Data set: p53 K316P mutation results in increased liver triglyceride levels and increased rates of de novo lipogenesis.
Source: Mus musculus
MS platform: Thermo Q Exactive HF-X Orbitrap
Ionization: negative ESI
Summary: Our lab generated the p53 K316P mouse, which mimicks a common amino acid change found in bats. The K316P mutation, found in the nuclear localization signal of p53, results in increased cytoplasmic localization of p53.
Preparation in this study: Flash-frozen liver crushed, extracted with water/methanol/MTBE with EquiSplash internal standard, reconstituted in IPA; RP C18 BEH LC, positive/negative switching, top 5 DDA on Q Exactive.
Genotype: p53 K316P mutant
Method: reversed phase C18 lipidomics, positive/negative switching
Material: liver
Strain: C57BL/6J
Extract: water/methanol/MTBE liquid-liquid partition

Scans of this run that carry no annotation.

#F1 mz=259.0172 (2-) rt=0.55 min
  60.6600,2%
  102.9474,2%
  143.0109,10%
  163.0164,2%
  192.9895,2%
  211.0160,3%
  213.0139,29%
  217.9627,4%
  239.0121,7%
  259.0172,100%

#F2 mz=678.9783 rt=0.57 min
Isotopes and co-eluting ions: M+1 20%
  60.0487,24%
  166.9916,100%
  316.1383,26%
  460.9976,30%

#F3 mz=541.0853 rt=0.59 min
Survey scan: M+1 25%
  58.0769,10%
  195.0232,14%
  202.1157,13%
  213.0139,78%
  217.1432,24%
  217.1682,39%
  497.0977,100%

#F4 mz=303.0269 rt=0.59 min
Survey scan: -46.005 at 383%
  109.0629,14%
  112.9529,13%
  160.1935,11%
  216.9889,13%
  218.9295,27%
  257.0209,100%
  271.2910,12%
  282.9772,16%

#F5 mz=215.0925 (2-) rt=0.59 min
  60.6282,12%
  120.8916,11%
  122.8930,100%
  125.8722,49%
  157.8628,25%
  168.8873,13%
  186.8969,77%
  194.9870,22%
  218.0083,10%
  218.9330,24%

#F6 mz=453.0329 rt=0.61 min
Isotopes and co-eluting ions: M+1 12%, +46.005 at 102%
  68.0744,7%
  96.0720,6%
  124.9938,8%
  143.0105,14%
  200.2246,6%
  213.0140,47%
  246.0440,7%
  453.0335,100%

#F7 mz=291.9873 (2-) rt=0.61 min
  53.2094,2%
  60.6865,5%
  62.6308,3%
  74.9305,2%
  78.9575,2%
  161.1974,2%
  192.1609,2%
  217.3104,9%
  228.0249,100%
  291.9873,95%

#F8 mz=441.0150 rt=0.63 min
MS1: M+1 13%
  77.0457,5%
  96.9589,6%
  106.0835,5%
  169.1335,5%
  197.2393,5%
  217.0380,20%
  419.8705,6%
  441.0156,100%

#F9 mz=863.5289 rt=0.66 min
  60.9793,25%
  213.0139,100%
  337.6734,23%
  452.9642,26%
  860.8671,27%

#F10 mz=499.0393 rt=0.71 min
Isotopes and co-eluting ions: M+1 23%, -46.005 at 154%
  59.0712,12%
  170.0207,11%
  199.1826,12%
  247.8979,12%
  453.0337,100%

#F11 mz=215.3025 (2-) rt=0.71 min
  60.6287,18%
  68.9945,15%
  122.8933,100%
  125.8723,98%
  157.8623,45%
  164.0693,17%
  166.9922,20%
  186.8976,100%
  194.9868,40%
  218.9215,36%

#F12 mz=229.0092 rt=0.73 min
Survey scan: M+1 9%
  229.0091,100%

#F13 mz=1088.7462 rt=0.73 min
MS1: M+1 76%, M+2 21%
  126.8850,29%
  129.0152,32%
  143.1180,46%
  155.0821,40%
  186.1239,47%
  197.1296,64%
  217.9456,100%
  629.7526,29%
  893.6137,38%
  1088.7487,34%

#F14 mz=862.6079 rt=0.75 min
  60.9837,82%
  145.1455,42%
  195.2238,35%
  213.0140,100%
  302.2324,77%
  334.2744,36%
  343.7219,45%
  482.8343,42%
  703.2957,46%

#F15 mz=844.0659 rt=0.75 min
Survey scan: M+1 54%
  60.9806,100%
  78.9114,52%
  141.0514,62%
  186.0988,52%
  312.0128,54%

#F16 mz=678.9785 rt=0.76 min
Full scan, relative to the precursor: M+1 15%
  60.8989,35%
  91.0432,17%
  166.9921,65%
  215.0769,36%
  215.1022,100%
  678.9827,26%

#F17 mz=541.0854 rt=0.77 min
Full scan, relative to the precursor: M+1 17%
  79.1078,11%
  79.9005,16%
  129.0616,13%
  148.8452,12%
  189.2099,12%
  213.0141,91%
  243.0298,12%
  272.8218,15%
  470.2456,12%
  497.0971,100%

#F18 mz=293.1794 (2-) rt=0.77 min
  60.9815,2%
  60.9845,3%
  96.9591,55%
  193.1602,3%
  217.2812,3%
  228.0250,3%
  229.0287,6%
  252.9890,2%
  293.1796,100%
  302.1867,4%

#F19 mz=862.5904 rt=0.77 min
  60.9799,99%
  94.8552,49%
  213.0140,100%
  400.0509,54%
  478.7283,58%
  750.9100,55%

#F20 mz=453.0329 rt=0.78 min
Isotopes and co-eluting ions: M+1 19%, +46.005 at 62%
  121.0793,10%
  143.0111,28%
  213.0141,60%
  217.1412,18%
  217.1651,15%
  239.0105,13%
  256.7989,9%
  285.1806,9%
  340.0697,9%
  453.0352,100%

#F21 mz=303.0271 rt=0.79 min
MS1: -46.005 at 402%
  76.9695,10%
  216.9886,16%
  217.1442,43%
  257.0218,100%
  282.9803,16%

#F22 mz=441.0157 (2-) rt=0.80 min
  55.2481,3%
  60.6846,5%
  69.5616,3%
  76.1680,3%
  96.9591,4%
  215.6535,5%
  215.6854,6%
  217.4363,7%
  217.4564,5%
  441.0160,100%

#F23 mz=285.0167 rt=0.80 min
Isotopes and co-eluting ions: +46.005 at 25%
  129.1167,8%
  178.9917,9%
  218.9325,12%
  244.9814,8%
  257.0214,100%
  264.9887,11%

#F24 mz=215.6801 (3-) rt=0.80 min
  51.5166,13%
  60.6277,19%
  122.8935,25%
  125.8723,100%
  157.8632,30%
  166.9923,17%
  168.8867,12%
  186.8972,32%
  218.9104,35%
  569.9992,13%

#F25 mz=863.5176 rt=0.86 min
  60.9810,95%
  133.8857,42%
  157.0804,40%
  213.0148,100%
  302.2367,97%
  640.3818,44%

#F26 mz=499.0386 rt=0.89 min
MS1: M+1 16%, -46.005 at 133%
  68.9988,14%
  116.0940,14%
  213.0140,19%
  215.2699,28%
  399.8029,14%
  453.0349,100%

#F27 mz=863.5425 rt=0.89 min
  60.9791,50%
  60.9821,79%
  67.0160,33%
  198.0469,36%
  206.2500,35%
  213.0134,100%
  214.1624,40%
  264.3154,40%

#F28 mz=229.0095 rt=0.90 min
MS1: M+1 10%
  229.0095,100%

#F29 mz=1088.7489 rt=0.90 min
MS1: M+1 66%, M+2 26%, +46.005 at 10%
  143.1187,48%
  155.0815,44%
  186.1245,41%
  197.1291,100%
  256.2039,48%
  302.1897,74%
  497.0020,35%
  608.9523,35%
  893.6354,49%
  1088.7549,82%

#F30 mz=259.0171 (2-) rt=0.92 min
  143.0104,11%
  163.0169,3%
  192.9884,2%
  211.0167,2%
  213.0139,30%
  217.8840,3%
  217.9085,3%
  235.9338,1%
  239.0134,7%
  259.0172,100%

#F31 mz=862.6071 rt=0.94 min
  97.8551,45%
  144.1500,46%
  213.0132,100%
  217.9510,98%
  217.9749,74%
  278.0635,47%
  291.9467,44%
  424.1842,51%
  439.2470,47%
  596.3984,45%

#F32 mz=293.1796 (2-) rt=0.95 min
  60.8984,3%
  68.9454,2%
  75.6521,2%
  96.9590,50%
  152.0103,2%
  193.1591,3%
  215.0966,10%
  229.0279,5%
  272.9958,2%
  293.1795,100%

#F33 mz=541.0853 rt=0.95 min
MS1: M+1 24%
  60.9831,30%
  69.8955,12%
  77.9762,12%
  111.9541,11%
  213.0142,87%
  435.1735,14%
  497.0953,100%

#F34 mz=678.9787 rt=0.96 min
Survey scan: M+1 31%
  60.9838,60%
  94.7414,26%
  166.9918,100%
  201.9922,29%
  239.5658,30%
  250.3597,28%

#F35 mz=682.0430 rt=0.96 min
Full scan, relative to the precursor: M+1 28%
  60.9810,100%
  82.0550,42%
  213.0131,50%
  453.0368,86%
  468.8069,43%
  581.1700,43%
  682.0396,71%

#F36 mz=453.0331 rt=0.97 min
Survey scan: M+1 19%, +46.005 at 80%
  143.0108,28%
  213.0143,50%
  217.1610,14%
  272.7947,8%
  427.4023,8%
  453.0349,100%

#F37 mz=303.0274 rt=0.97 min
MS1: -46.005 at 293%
  68.9563,8%
  79.9564,12%
  216.9890,13%
  217.1424,39%
  257.0221,100%
  258.8249,9%
  282.9792,15%

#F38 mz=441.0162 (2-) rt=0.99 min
  56.9728,6%
  60.7264,7%
  61.6094,5%
  67.8273,5%
  78.9334,5%
  103.9469,5%
  190.7112,5%
  200.3679,6%
  216.6550,18%
  441.0168,100%

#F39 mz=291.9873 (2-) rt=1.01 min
  60.6881,3%
  88.0919,3%
  109.9375,2%
  128.9815,2%
  198.6102,2%
  217.3181,10%
  228.0251,100%
  233.6521,2%
  263.1024,2%
  291.9873,98%

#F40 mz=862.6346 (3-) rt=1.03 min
  861.8760,1%
  862.0707,29%
  863.0670,100%

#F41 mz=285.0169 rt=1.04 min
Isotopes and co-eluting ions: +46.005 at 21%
  59.0229,9%
  60.9830,13%
  61.0590,9%
  159.8617,9%
  198.1413,8%
  216.9878,11%
  244.9836,12%
  257.0215,100%
  261.0350,9%
  264.9906,15%

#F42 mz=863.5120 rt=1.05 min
  60.9816,100%
  167.7973,40%
  213.0142,85%
  434.3758,41%
  568.7750,44%

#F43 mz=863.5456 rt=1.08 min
  179.8025,46%
  213.0140,100%
  433.4468,45%
  605.4619,50%
  839.9617,42%

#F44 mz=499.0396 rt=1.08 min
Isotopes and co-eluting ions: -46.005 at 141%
  127.9503,16%
  213.0131,34%
  302.2321,30%
  453.0327,100%
  497.1942,17%

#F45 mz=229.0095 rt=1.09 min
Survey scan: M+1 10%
  229.0094,100%

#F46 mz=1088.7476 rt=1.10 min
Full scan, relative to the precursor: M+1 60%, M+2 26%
  143.1181,57%
  155.0817,71%
  186.1242,42%
  197.1295,100%
  256.2008,38%
  257.1614,34%
  458.3028,33%
  545.6862,36%
  664.1749,32%
  893.6106,38%

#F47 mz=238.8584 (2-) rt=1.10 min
  68.9947,19%
  112.9846,53%
  144.8709,100%
  215.2160,3%
  238.8582,14%

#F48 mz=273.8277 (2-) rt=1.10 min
  68.9946,9%
  112.9845,24%
  144.8707,9%
  160.8413,5%
  179.8399,100%
  238.8579,5%
  273.8274,12%

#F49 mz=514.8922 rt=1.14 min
  79.9560,53%
  124.0065,100%
  472.1702,59%

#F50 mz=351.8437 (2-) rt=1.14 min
  60.6554,39%
  75.0594,31%
  90.7012,32%
  140.3759,32%
  149.8031,35%
  151.1945,30%
  158.8222,31%
  211.9807,31%
  218.1179,100%
  291.4330,32%

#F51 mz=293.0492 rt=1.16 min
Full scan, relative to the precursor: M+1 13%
  51.9383,3%
  68.9947,26%
  74.9010,2%
  96.9590,100%
  112.9845,49%
  157.0119,6%
  193.1589,4%
  194.8127,3%
  229.0283,9%

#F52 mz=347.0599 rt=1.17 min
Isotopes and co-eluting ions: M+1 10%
  56.0343,9%
  68.9946,46%
  112.9845,100%
  113.0215,13%
  176.1218,12%
  212.9410,11%
  217.7898,43%
  281.3498,11%
  325.3174,12%
  326.9966,13%

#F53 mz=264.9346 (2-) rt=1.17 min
  68.9945,18%
  96.9590,100%
  112.9845,66%
  170.9470,20%
  188.9583,2%
  216.9884,3%
  217.7737,2%
  217.7984,2%
  220.9021,2%
  244.9836,3%

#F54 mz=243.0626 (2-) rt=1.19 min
  66.0338,7%
  82.0289,17%
  110.0238,100%
  122.0235,7%
  130.9834,5%
  140.0345,10%
  152.0347,12%
  153.0299,9%
  200.0562,29%
  243.0613,15%

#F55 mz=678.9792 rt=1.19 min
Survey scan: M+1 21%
  60.8984,32%
  65.0800,15%
  166.9917,51%
  189.2327,14%
  211.9418,16%
  215.1002,100%
  293.1668,15%
  302.2403,29%
  342.9161,14%
  586.4231,15%

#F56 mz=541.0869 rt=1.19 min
  57.0417,10%
  84.9089,10%
  195.0231,11%
  211.1934,10%
  213.0138,72%
  497.0952,100%

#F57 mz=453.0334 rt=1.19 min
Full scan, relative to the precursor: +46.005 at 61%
  82.9076,7%
  143.0103,20%
  213.0150,34%
  453.0341,100%

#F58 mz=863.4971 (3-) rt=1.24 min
  435.0225,100%

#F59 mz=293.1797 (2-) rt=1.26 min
  60.6874,2%
  68.9946,4%
  96.9590,51%
  112.9844,4%
  156.9985,3%
  193.1592,4%
  217.2967,5%
  229.0285,4%
  252.9905,2%
  293.1793,100%

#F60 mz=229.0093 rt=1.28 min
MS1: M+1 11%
  229.0090,100%
